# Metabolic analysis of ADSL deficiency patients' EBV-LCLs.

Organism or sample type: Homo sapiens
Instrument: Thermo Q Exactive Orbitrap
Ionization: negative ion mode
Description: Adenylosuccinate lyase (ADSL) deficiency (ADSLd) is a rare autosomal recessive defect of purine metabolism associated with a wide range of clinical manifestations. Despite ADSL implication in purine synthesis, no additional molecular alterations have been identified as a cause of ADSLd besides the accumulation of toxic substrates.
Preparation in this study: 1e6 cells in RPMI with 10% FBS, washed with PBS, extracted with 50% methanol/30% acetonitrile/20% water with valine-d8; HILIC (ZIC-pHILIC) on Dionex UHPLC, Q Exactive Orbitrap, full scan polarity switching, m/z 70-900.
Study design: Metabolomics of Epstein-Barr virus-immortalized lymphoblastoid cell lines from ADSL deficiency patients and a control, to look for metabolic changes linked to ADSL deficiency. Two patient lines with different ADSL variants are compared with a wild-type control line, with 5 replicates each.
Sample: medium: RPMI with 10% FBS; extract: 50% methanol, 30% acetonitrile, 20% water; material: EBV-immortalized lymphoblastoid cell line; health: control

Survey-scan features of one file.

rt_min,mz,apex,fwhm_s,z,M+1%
7.52,129.092,7.1e5,29,-,-
7.52,128.035,5.0e5,10,-,-
7.52,76.970,3.7e5,17,-,-
7.52,211.002,2.3e5,20,-,-
7.52,112.052,8.7e4,112,-,-
7.54,80.917,2.4e5,38,-,-
7.54,227.079,1.1e5,19,-,-
7.54,194.082,1.0e5,195,-,-
7.54,148.041,6.5e4,6,-,-
7.56,85.030,4.5e5,47,-,-
7.56,222.098,1.7e5,24,-,-
7.56,219.186,1.2e5,72,-,-
7.56,135.971,6.7e4,55,-,-
7.56,297.244,6.3e4,71,-,-
7.58,130.931,1.4e5,97,-,-
7.60,116.935,7.9e4,122,-,-
7.62,97.004,8.8e4,19,-,-
7.64,157.037,6.2e5,19,-,-
7.64,78.919,2.3e5,23,-,-
7.64,149.046,1.0e5,45,-,-
7.66,115.040,5.1e5,19,-,-
7.66,132.930,7.2e4,62,-,-
7.66,277.087,6.8e4,20,-,-
7.69,165.005,7.9e4,16,-,-
7.73,128.035,5.2e5,40,-,-
7.73,125.900,3.8e5,8,-,-
7.73,76.970,3.2e5,5,-,-
7.73,144.030,5.9e4,22,-,-
7.75,96.970,8.3e5,6,-,-
7.75,84.009,8.0e5,86,-,-
7.75,131.035,1.9e5,126,-,-
7.75,252.884,1.5e5,97,-,-
7.77,149.061,6.8e4,134,-,-
7.79,203.093,7.7e4,58,-,-
7.79,315.058,6.6e4,30,-,-
7.81,102.056,8.5e5,29,-,-
7.81,76.970,3.4e5,8,-,-
7.81,188.939,2.2e5,115,-,-
7.81,272.884,1.2e5,97,-,-
7.88,310.903,8.8e4,59,-,-
7.90,194.906,6.9e5,120,-,-
7.90,125.900,3.8e5,44,-,-
7.90,96.978,3.5e5,62,-,-
7.92,115.040,4.8e5,14,-,-
7.94,171.031,6.7e4,56,-,-
7.96,272.922,6.2e4,47,-,-
7.98,129.092,6.8e5,19,-,-
7.98,253.087,1.1e5,24,-,-
8.00,338.005,7.3e4,18,-,-
8.02,114.936,1.1e5,13,-,-
8.02,219.190,6.4e4,30,-,-
8.04,73.030,4.4e5,10,-,-
8.04,76.970,3.4e5,10,-,-
8.04,248.021,7.5e4,20,-,-
8.06,139.976,5.8e4,52,-,-
8.09,80.917,2.6e5,35,-,-
8.09,95.976,1.7e5,15,-,-
8.09,166.035,7.9e4,16,-,-
8.11,346.118,1.6e5,15,-,-
8.11,203.053,9.6e4,28,-,-
8.11,204.031,9.1e4,19,-,-
8.11,114.902,8.9e4,146,-,-
8.11,134.973,8.5e4,42,-,-
8.13,217.049,6.0e5,33,-,-
8.13,219.046,2.5e5,30,-,-
8.13,219.186,1.2e5,37,-,-
8.15,73.030,4.6e5,8,-,-
8.17,115.040,4.7e5,16,-,-
8.17,204.913,6.6e4,62,-,-
8.19,262.996,3.8e5,34,-,-
8.19,78.919,2.4e5,20,-,-
8.19,289.007,6.9e4,15,-,-
8.21,95.980,5.0e5,113,-,-
8.21,80.917,2.8e5,19,-,-
8.23,179.056,3.8e5,33,-,-
8.23,235.954,2.4e5,103,-,-
8.25,244.068,4.6e5,30,-,-
8.25,142.051,2.0e5,20,-,-
8.25,267.025,1.9e5,16,-,-
8.25,351.178,1.0e5,32,-,-
8.25,114.936,9.9e4,9,-,-
8.25,419.205,8.5e4,33,-,-
8.28,182.075,2.8e5,33,-,-
8.30,129.092,6.8e5,11,-,-
8.30,73.030,5.1e5,33,-,-
8.30,260.998,3.9e5,33,-,-
8.32,219.164,1.2e5,84,-,-
8.34,173.093,4.3e5,19,1,8
8.34,400.869,1.1e5,90,-,-
8.34,268.925,8.7e4,90,-,-
8.34,290.030,7.8e4,116,-,-
8.36,128.035,5.0e5,10,-,-
8.36,76.970,3.4e5,10,-,-
8.36,784.152,1.2e5,18,1,41
8.38,129.092,6.5e5,5,-,-
8.38,80.012,4.1e5,34,-,-
8.38,169.123,6.5e4,25,-,-
8.40,173.082,2.3e5,23,-,-
8.40,206.047,1.9e5,124,-,-
8.40,83.036,6.9e4,116,-,-
8.40,174.962,6.9e4,82,-,-
8.44,174.955,2.6e5,107,-,-
8.46,116.929,5.5e5,47,-,-
8.46,78.919,2.4e5,19,-,-
8.46,140.919,1.6e5,101,-,-
8.49,139.040,5.9e4,50,-,-
8.51,128.035,4.9e5,6,1,10
8.51,146.966,2.6e5,47,-,-
8.51,142.051,1.9e5,10,-,-
8.51,110.000,1.1e5,136,-,-
8.53,312.915,9.1e4,97,-,-
8.53,219.208,8.1e4,10,-,-
8.53,94.990,6.3e4,30,-,-
8.55,87.009,2.8e5,52,-,-
8.55,334.897,2.4e5,90,-,-
8.55,377.984,8.0e4,87,-,-
8.57,80.917,2.9e5,19,-,-
8.57,168.050,1.9e5,188,-,-
8.59,180.813,1.9e5,102,-,-
8.59,204.099,7.7e4,18,-,-
8.59,222.915,6.8e4,27,-,-
8.61,84.009,8.6e5,43,-,-
8.61,162.960,5.4e5,116,-,-
8.61,178.072,5.4e5,20,1,7
8.61,85.030,4.1e5,26,-,-
8.61,173.957,3.9e5,107,-,-
8.61,184.968,2.8e5,124,-,-
8.61,78.919,2.7e5,37,-,-
8.61,122.968,1.7e5,127,-,-
8.61,191.020,9.2e4,18,-,-
8.63,96.978,3.8e5,43,-,-
8.63,76.970,3.5e5,19,-,-
8.63,250.037,1.2e5,120,-,-
8.63,312.012,1.2e5,76,-,-
8.67,154.947,4.9e5,106,-,-
8.67,224.763,1.1e5,63,-,-
8.67,114.936,9.5e4,43,-,-
8.67,234.922,6.0e4,88,-,-
8.70,228.932,5.1e5,111,-,-
8.70,178.815,3.6e5,158,-,-
8.70,176.817,2.3e5,154,-,-
8.70,294.904,2.1e5,97,-,-
8.70,166.957,1.6e5,121,-,-
8.70,222.765,1.4e5,61,-,-
8.70,275.055,9.4e4,26,-,-
8.70,220.767,6.4e4,47,-,-
8.72,195.906,1.2e5,111,-,-
8.72,313.932,1.1e5,93,-,-
8.72,131.046,1.0e5,20,-,-
8.74,85.030,3.9e5,19,-,-
8.74,302.073,1.4e5,28,-,-
8.76,125.900,4.0e5,16,-,-
8.76,254.882,1.7e5,97,-,-
8.76,239.077,1.0e5,31,-,-
8.76,117.929,8.1e4,58,-,-
8.76,221.067,6.8e4,24,-,-
8.78,167.058,2.3e5,219,1,15
8.78,155.035,7.0e4,66,-,-
8.78,319.004,6.2e4,27,-,-
8.80,73.030,4.7e5,5,-,-
8.80,76.970,3.5e5,9,-,-
8.80,142.917,1.6e5,105,-,-
8.80,206.950,1.4e5,114,-,-
8.80,233.925,9.1e4,97,-,-
8.80,140.035,7.4e4,59,-,-
8.80,381.204,7.2e4,114,-,-
8.80,244.906,7.1e4,32,-,-
8.80,194.940,6.1e4,95,-,-
8.82,149.046,8.0e4,44,-,-
8.84,140.978,1.1e5,114,-,-
8.84,321.002,7.2e4,26,-,-
8.86,125.900,3.7e5,13,-,-
8.86,101.025,3.4e5,23,-,-
8.86,80.917,2.8e5,25,-,-
8.89,76.970,3.5e5,8,-,-
8.89,211.002,2.4e5,16,-,-
8.89,215.033,2.0e5,29,-,-
8.91,258.982,1.7e5,29,-,-
8.91,260.980,1.4e5,33,-,-
8.91,214.071,7.1e4,19,-,-
8.93,351.962,8.4e4,13,-,-
8.93,193.065,7.7e4,11,-,-
8.93,118.046,6.4e4,14,-,-
8.95,156.943,1.1e5,67,-,-
8.95,185.046,8.3e4,181,-,-
8.97,158.043,2.4e5,16,-,-
8.97,300.130,7.2e4,13,-,-
8.97,94.993,7.1e4,19,-,-
8.99,259.091,6.2e5,10,1,11
8.99,125.900,3.5e5,11,-,-
8.99,203.029,2.0e5,13,-,-
8.99,358.136,1.7e5,14,-,-
8.99,245.997,1.5e5,11,-,-
8.99,202.033,1.2e5,16,-,-
8.99,285.990,1.2e5,11,-,-
8.99,118.047,1.1e5,15,-,-
8.99,339.141,8.7e4,13,-,-
8.99,203.093,6.5e4,31,-,-
9.01,180.025,1.1e5,13,-,-
9.01,140.033,8.9e4,13,-,-
9.03,369.994,1.4e5,15,-,-
9.03,294.014,1.0e5,14,-,-
9.03,119.048,7.8e4,11,-,-
9.03,93.018,7.4e4,78,-,-
9.05,290.089,2.0e5,16,-,-
9.05,219.187,1.3e5,78,-,-
9.05,293.016,1.2e5,14,-,-
9.05,217.030,7.5e4,25,-,-
9.05,202.072,6.1e4,29,-,-
9.07,265.048,4.0e5,10,-,-
9.07,72.009,1.8e5,19,-,-
9.07,328.125,1.3e5,9,-,-
9.07,170.082,1.2e5,194,-,-
9.07,378.098,9.9e4,15,-,-
9.07,335.937,7.2e4,11,-,-
9.07,392.995,7.0e4,6,-,-
9.07,383.115,6.8e4,15,-,-
9.07,287.030,6.3e4,8,-,-
9.07,349.163,5.8e4,29,-,-
9.10,239.140,7.9e5,223,-,-
9.10,308.099,3.1e5,18,-,-
9.10,241.108,6.6e4,38,-,-
9.12,74.025,1.9e5,28,-,-
9.12,364.093,1.6e5,24,-,-
9.12,159.030,7.4e4,40,-,-
9.12,266.741,5.9e4,72,-,-
9.14,201.077,1.6e5,43,-,-
9.14,124.019,7.4e4,5,-,-
9.14,313.051,7.3e4,28,-,-
9.16,416.961,7.3e4,21,-,-
9.16,269.213,7.0e4,8,-,-
9.16,283.156,6.7e4,53,-,-
9.16,92.026,6.5e4,90,-,-
9.18,85.030,3.9e5,15,-,-
9.18,125.900,3.6e5,10,-,-
9.18,119.035,1.7e5,111,-,-
9.18,146.046,1.2e5,31,-,-
9.18,124.045,7.4e4,14,-,-
9.20,124.000,1.8e5,11,-,-
9.20,123.998,1.5e5,5,-,-
9.20,94.993,7.6e4,20,-,-
9.20,305.045,7.6e4,23,-,-
9.22,334.082,3.2e5,15,1,13
9.22,203.834,1.8e5,125,-,-
9.22,543.016,1.6e5,14,-,-
9.22,229.972,1.2e5,26,-,-
9.22,116.960,6.9e4,82,-,-
9.22,690.013,6.0e4,10,-,-
9.24,85.030,4.1e5,138,-,-
9.24,76.970,3.2e5,29,-,-
9.24,335.096,2.7e5,20,-,-
9.24,299.969,2.1e5,19,-,-
9.24,176.056,2.0e5,35,-,-
9.24,521.034,1.5e5,11,-,-
9.24,247.982,1.5e5,24,-,-
9.24,564.998,1.4e5,14,-,-
9.24,145.062,1.3e5,16,-,-
9.24,345.098,1.3e5,24,-,-
9.24,499.052,1.0e5,9,-,-
9.24,668.031,9.5e4,8,-,-
9.24,646.049,8.1e4,8,-,-
9.24,711.995,6.3e4,11,-,-
9.24,111.947,6.1e4,14,-,-
9.26,164.000,9.1e5,18,-,-
9.26,125.007,5.7e5,18,-,-
9.26,207.990,3.2e5,18,-,-
9.26,457.994,1.1e5,16,-,-
9.26,79.957,1.1e5,24,-,-
9.26,357.940,7.7e4,14,-,-
9.26,306.067,6.4e4,15,-,-
9.26,118.005,6.1e4,29,-,-
9.28,310.997,3.0e5,20,-,-
9.28,418.001,2.7e5,16,-,-
9.28,79.958,2.4e5,15,-,-
9.28,124.021,2.1e5,16,-,-
9.28,298.972,2.0e5,19,-,-
9.28,170.090,6.2e4,14,-,-
9.30,125.004,2.5e5,16,-,-
9.30,124.014,1.9e5,19,-,-
9.30,124.016,1.1e5,10,-,-
9.30,114.936,1.0e5,19,-,-
9.30,197.976,7.9e4,18,-,-
9.30,260.129,7.8e4,50,-,-
9.30,120.046,7.3e4,210,-,-
9.30,396.019,7.0e4,10,-,-
9.30,106.981,6.8e4,16,-,-
9.33,124.003,4.2e5,15,-,-
9.33,375.950,3.6e5,20,1,21
9.33,208.985,2.6e5,29,-,-
9.33,523.965,6.8e4,15,-,-
9.33,125.013,6.7e4,11,-,-
9.33,269.140,6.1e4,23,-,-
9.35,125.900,3.5e5,8,-,-
9.35,376.969,1.5e5,21,-,-
9.35,305.075,8.6e4,21,-,-
9.35,269.103,6.8e4,18,-,-
9.35,125.061,6.0e4,55,-,-
9.37,205.832,1.7e5,164,-,-
9.39,131.054,6.1e5,5,-,-
9.39,269.965,2.1e5,30,-,-
9.39,124.040,1.4e5,196,-,-
9.39,194.049,1.1e5,15,-,-
9.39,335.937,1.1e5,11,-,-
9.39,436.114,7.1e4,5,-,-
9.39,381.204,6.6e4,44,-,-
9.41,124.122,3.3e5,84,-,-
9.41,260.980,1.3e5,23,-,-
9.41,283.119,6.0e4,6,-,-
9.43,129.092,6.9e5,50,-,-
9.43,321.050,8.6e4,15,-,-
9.45,277.048,3.7e5,11,-,-
9.45,317.041,8.4e4,11,-,-
9.45,383.013,8.0e4,8,-,-
9.47,130.036,9.0e4,11,-,-
9.49,242.052,2.7e5,20,-,-
9.49,261.109,2.3e5,10,-,-
9.49,240.144,1.3e5,186,-,-
9.49,158.046,1.2e5,18,-,-
9.49,271.092,7.0e4,12,-,-
9.49,217.030,6.9e4,16,-,-
9.49,381.994,6.0e4,11,-,-
9.49,121.041,6.0e4,78,-,-
9.51,283.091,7.5e5,11,1,11
9.51,170.043,6.9e5,14,1,5
9.51,214.034,3.0e5,16,-,-
9.51,254.026,1.5e5,15,-,-
9.51,305.016,1.1e5,11,-,-
9.51,417.189,9.8e4,31,-,-
9.51,94.993,7.0e4,19,-,-
9.53,128.035,9.0e5,35,1,6
9.53,125.900,3.9e5,11,-,-
9.53,170.102,1.2e5,48,-,-
9.53,276.008,1.2e5,14,-,-
9.53,192.026,1.0e5,12,-,-
9.53,257.998,9.3e4,12,-,-
9.53,349.162,9.1e4,16,-,-
9.53,226.039,8.7e4,15,-,-
9.53,389.056,8.6e4,10,-,-
9.53,306.013,7.5e4,12,-,-
9.53,323.084,6.7e4,9,-,-
9.53,495.020,6.1e4,6,-,-
9.53,225.077,5.9e4,54,-,-
9.56,341.980,1.1e5,15,-,-
9.56,154.037,6.8e4,29,-,-
9.56,192.088,6.2e4,15,-,-
9.56,299.150,6.2e4,14,-,-
9.58,215.029,1.3e5,12,-,-
9.58,74.991,1.1e5,194,-,-
9.58,194.059,6.0e4,20,-,-
9.62,125.900,2.8e5,8,-,-
9.62,283.103,8.6e4,10,-,-
9.62,130.058,8.5e4,11,-,-
9.62,283.079,7.0e4,35,-,-
9.64,170.997,9.2e5,52,-,-
9.64,313.932,9.6e4,40,-,-
9.64,140.986,7.3e4,50,-,-
9.64,193.087,6.3e4,13,-,-
9.64,281.140,5.8e4,11,-,-
9.66,154.947,6.2e5,40,-,-
9.66,96.978,4.0e5,72,-,-
9.66,76.970,3.9e5,21,-,-
9.66,162.960,3.8e5,40,-,-
9.66,188.939,1.6e5,42,-,-
9.66,122.968,1.5e5,49,-,-
9.66,262.006,1.3e5,14,-,-
9.66,302.073,1.3e5,19,-,-
9.66,206.950,8.9e4,40,-,-
9.66,231.099,7.4e4,16,-,-
9.66,83.036,7.2e4,40,-,-
9.66,343.064,7.0e4,23,-,-
9.66,174.962,6.9e4,33,-,-
9.66,219.088,6.7e4,28,-,-
9.66,218.067,6.1e4,36,-,-
9.68,174.955,3.1e5,35,-,-
9.68,164.035,2.5e5,171,-,-
9.68,159.030,8.2e4,41,-,-
9.70,129.092,6.5e5,31,-,-
9.70,288.121,2.5e5,15,-,-
9.70,162.077,1.7e5,14,-,-
9.70,149.046,1.0e5,30,-,-
9.70,181.072,9.8e4,43,-,-
9.70,208.935,9.7e4,33,-,-
9.70,262.145,7.3e4,52,-,-
9.70,209.067,7.0e4,70,-,-
9.70,310.903,6.1e4,37,-,-
9.72,173.957,4.3e5,43,-,-
9.72,152.044,2.8e5,13,-,-
9.72,156.067,1.8e5,223,-,-
9.72,258.009,1.3e5,13,-,-
9.72,103.015,7.4e4,55,-,-
9.72,207.051,6.9e4,21,-,-
9.72,229.083,6.7e4,30,-,-
9.72,298.001,6.6e4,10,-,-
9.72,154.051,5.8e4,113,-,-
9.74,192.037,1.4e5,13,-,-
9.74,219.186,1.1e5,44,-,-
9.74,294.904,1.0e5,29,-,-
9.74,239.040,7.5e4,20,-,-
9.74,183.103,6.4e4,28,-,-
9.74,411.090,5.7e4,44,-,-
